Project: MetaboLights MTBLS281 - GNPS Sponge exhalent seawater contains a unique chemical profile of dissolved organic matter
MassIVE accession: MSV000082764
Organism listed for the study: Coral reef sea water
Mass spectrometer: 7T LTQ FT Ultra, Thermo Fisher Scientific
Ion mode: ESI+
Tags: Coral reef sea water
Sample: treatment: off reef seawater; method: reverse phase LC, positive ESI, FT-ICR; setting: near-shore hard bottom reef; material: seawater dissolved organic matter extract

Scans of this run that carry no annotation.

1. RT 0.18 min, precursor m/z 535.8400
m/z = 465.4052, 474.2344, 490.3322, 493.8747, 494.5588, 495.1242, 500.1254, 508.3566, 518.2543, 520.8932
abundance = 41, 44, 100, 78, 62, 52, 48, 51, 42, 39

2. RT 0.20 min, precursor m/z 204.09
m/z = 125.9598, 138.0283, 162.0354, 167.9965, 176.1967, 186.0623
abundance = 63, 11, 7, 40, 6, 100

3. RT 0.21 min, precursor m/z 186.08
m/z = 125.9308, 126.9790, 137.9604, 139.8844, 141.9263, 144.0007, 144.8804, 154.0262, 158.0249, 167.9597
abundance = 32, 8, 12, 7, 8, 30, 4, 5, 5, 100

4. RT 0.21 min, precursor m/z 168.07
m/z = 97.9558, 123.9251, 125.9375, 137.9797, 139.9800, 149.9199
abundance = 5, 8, 100, 7, 9, 37

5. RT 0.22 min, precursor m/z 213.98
m/z = 127.9707, 154.0757, 158.1143, 167.9957, 172.0360, 172.8997, 186.0636, 194.9916, 196.0302, 197.1215
abundance = 27, 14, 7, 7, 15, 100, 11, 17, 46, 5

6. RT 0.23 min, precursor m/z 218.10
m/z = 125.9784, 138.1006, 167.9890, 172.0283, 173.9230, 176.0767, 176.8682, 185.9933, 190.1153, 199.9525
abundance = 33, 23, 100, 5, 8, 23, 69, 57, 15, 59

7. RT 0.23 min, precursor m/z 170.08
m/z = 109.9190, 110.9404, 124.0072, 125.9661, 127.9554, 141.9832, 152.0466, 152.9763
abundance = 24, 15, 8, 4, 79, 10, 100, 7

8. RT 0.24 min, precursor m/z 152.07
m/z = 109.9678, 123.9569, 125.1184, 134.0410, 134.9351
abundance = 100, 16, 5, 22, 5

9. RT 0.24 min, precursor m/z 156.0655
m/z = 95.9208, 96.8948, 110.0048, 113.9797, 114.9001, 128.0220, 138.0091, 139.0754
abundance = 8, 6, 25, 100, 7, 13, 55, 5

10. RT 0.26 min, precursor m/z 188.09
m/z = 125.8758, 127.9223, 129.0053, 141.9640, 143.9973, 145.9798, 146.9530, 155.8120, 159.9987, 169.9576
abundance = 51, 17, 9, 11, 13, 19, 11, 8, 8, 100

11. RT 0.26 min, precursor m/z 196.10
m/z = 135.9521, 137.0748, 150.0810, 152.0382, 154.0688, 154.8909, 164.0482, 168.1492, 177.9929, 179.1288
abundance = 15, 10, 28, 11, 92, 83, 10, 29, 100, 17

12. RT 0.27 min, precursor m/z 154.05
m/z = 93.9214, 98.1045, 110.0627, 111.0200, 111.9919, 112.9675, 125.9727, 132.9720, 136.0293, 136.9806
abundance = 5, 6, 8, 5, 100, 13, 34, 7, 51, 15

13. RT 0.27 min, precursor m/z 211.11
m/z = 150.9473, 152.0613, 154.8549, 164.9800, 169.0791, 175.1707, 179.0767, 183.1315, 193.0243, 194.1508
abundance = 16, 19, 7, 14, 70, 9, 11, 27, 100, 9

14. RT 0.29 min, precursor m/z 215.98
m/z = 155.9382, 169.9956, 173.1047, 174.0651, 174.9305, 186.0009, 187.0941, 188.1171, 197.0117, 198.0243
abundance = 11, 19, 15, 15, 100, 12, 14, 31, 17, 55

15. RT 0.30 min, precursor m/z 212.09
m/z = 126.0047, 151.9764, 152.9719, 166.1528, 169.0555, 170.0265, 170.9551, 184.1565, 194.0277, 195.0151
abundance = 19, 15, 13, 10, 7, 36, 14, 40, 100, 15

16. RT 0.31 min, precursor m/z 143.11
m/z = 82.9240, 96.9715, 98.8673, 100.8852, 101.8580, 110.8901, 114.9074, 124.9158
abundance = 7, 27, 6, 6, 13, 22, 10, 100

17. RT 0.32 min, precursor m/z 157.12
m/z = 95.0222, 96.9958, 111.0924, 112.9407, 114.9887, 121.0310, 125.0017, 129.0225, 138.9488, 157.1176
abundance = 6, 10, 15, 5, 13, 10, 8, 6, 100, 13

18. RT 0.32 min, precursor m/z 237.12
m/z = 151.0386, 177.0353, 178.0754, 191.0525, 193.0191, 195.0659, 195.9002, 209.1937, 219.0569, 220.0176
abundance = 7, 22, 15, 17, 11, 28, 9, 30, 100, 6

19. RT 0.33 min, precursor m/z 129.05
m/z = 68.9389, 82.9209, 85.9450, 86.8992, 87.9031, 96.9186, 100.9515, 101.9503, 110.9380, 111.9271
abundance = 5, 45, 4, 31, 6, 13, 12, 8, 100, 10

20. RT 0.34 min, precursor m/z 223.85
m/z = 163.0087, 176.9485, 178.0136, 181.0361, 181.9261, 182.9211, 195.0547, 195.9978, 205.0198, 206.0033
abundance = 22, 28, 25, 25, 25, 100, 40, 22, 92, 72

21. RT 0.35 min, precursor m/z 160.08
m/z = 96.8744, 97.9025, 102.0536, 113.9282, 114.9926, 118.0576, 123.8897, 128.1256, 131.9620, 141.9929
abundance = 10, 22, 16, 17, 16, 19, 14, 26, 15, 100

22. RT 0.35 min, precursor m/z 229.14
m/z = 128.9416, 146.8806, 170.0392, 182.9916, 187.0372, 187.8560, 193.0792, 201.0962, 211.0061, 212.1763
abundance = 11, 22, 10, 8, 12, 19, 12, 13, 100, 8

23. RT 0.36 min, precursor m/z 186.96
m/z = 96.9121, 114.8464, 124.8899, 125.9656, 126.9187, 141.0300, 142.9366, 145.8500, 168.0910, 169.0143
abundance = 21, 31, 32, 21, 34, 21, 28, 95, 32, 100

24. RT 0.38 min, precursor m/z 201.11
m/z = 108.9522, 111.0169, 128.9382, 140.9725, 155.0578, 158.9878, 159.8594, 168.8875, 172.9520, 182.9803
abundance = 8, 11, 52, 10, 15, 32, 41, 8, 12, 100

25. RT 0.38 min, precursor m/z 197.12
m/z = 122.9410, 134.9960, 137.1270, 141.0430, 151.0161, 155.0025, 164.9668, 169.0217, 179.0312, 179.8955
abundance = 9, 11, 11, 10, 11, 39, 8, 21, 100, 9

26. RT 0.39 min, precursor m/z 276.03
m/z = 202.1902, 216.0947, 217.1164, 230.0894, 231.1631, 235.0633, 248.0205, 257.0449, 258.0450, 259.0424
abundance = 11, 16, 15, 20, 14, 26, 21, 14, 100, 12

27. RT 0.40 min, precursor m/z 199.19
m/z = 96.9933, 134.9565, 138.9662, 152.9952, 157.0625, 157.8675, 163.0442, 167.0879, 171.0920, 180.9305
abundance = 7, 7, 11, 12, 10, 42, 33, 7, 8, 100

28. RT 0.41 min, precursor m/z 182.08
m/z = 109.9553, 121.9408, 135.9012, 138.0361, 139.9949, 140.9522, 149.9972, 154.0520, 164.0331, 165.0735
abundance = 12, 15, 47, 22, 100, 19, 46, 28, 88, 17

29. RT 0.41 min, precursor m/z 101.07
m/z = 54.9179, 58.9202, 71.9838, 72.9902, 74.0259, 83.9084
abundance = 8, 100, 7, 34, 33, 20

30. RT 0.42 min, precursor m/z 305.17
m/z = 231.0206, 235.1724, 245.2077, 258.8911, 262.7365, 264.0068, 269.0291, 273.1564, 277.0486, 287.1092
abundance = 11, 13, 13, 34, 13, 19, 12, 13, 18, 100
